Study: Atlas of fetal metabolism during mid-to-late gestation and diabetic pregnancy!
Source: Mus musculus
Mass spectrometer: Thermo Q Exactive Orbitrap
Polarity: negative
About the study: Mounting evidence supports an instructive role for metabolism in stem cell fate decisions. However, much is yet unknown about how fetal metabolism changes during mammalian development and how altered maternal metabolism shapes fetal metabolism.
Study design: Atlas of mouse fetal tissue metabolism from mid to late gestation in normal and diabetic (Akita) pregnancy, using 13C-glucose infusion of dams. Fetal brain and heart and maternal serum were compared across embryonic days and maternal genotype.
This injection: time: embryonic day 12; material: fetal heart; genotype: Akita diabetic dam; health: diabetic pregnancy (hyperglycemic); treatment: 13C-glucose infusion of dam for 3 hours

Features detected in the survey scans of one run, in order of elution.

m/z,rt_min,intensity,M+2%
182.991,0.32,8.6e4,-
183.027,0.60,4.0e4,-
182.979,0.60,2.7e4,-
184.976,0.60,7.8e3,-
182.896,0.66,4.9e4,-
166.024,0.66,1.2e4,-
184.926,0.66,9.0e3,-
420.168,0.66,7.9e3,-
153.090,0.66,7.2e3,-
156.011,0.77,7.4e3,-
182.935,0.83,8.8e4,-
182.998,0.88,2.0e4,-
182.955,0.94,7.1e4,-
184.953,0.94,2.0e4,-
126.054,0.94,7.8e3,-
182.941,0.99,1.9e4,-
211.107,0.99,8.1e3,-
426.166,0.99,7.9e3,-
166.030,1.05,3.7e4,-
184.931,1.05,2.9e4,-
166.083,1.05,8.6e3,-
166.028,1.11,3.4e4,-
166.047,1.11,2.0e4,-
167.050,1.11,7.9e3,-
738.217,1.16,7.6e3,-
276.930,1.16,7.3e3,-
166.075,1.22,3.5e4,-
343.062,1.22,9.4e3,-
143.914,1.22,8.2e3,-
184.986,1.33,3.0e4,-
72.590,1.43,1.0e5,-
121.572,1.48,1.4e5,-
894.581,1.52,2.1e5,-
91.242,1.52,1.9e5,-
373.043,1.52,1.7e5,-
375.310,1.52,1.7e5,-
309.278,1.52,1.6e5,-
195.138,1.57,2.0e5,-
77.477,1.57,1.9e5,-
417.321,1.57,1.9e5,-
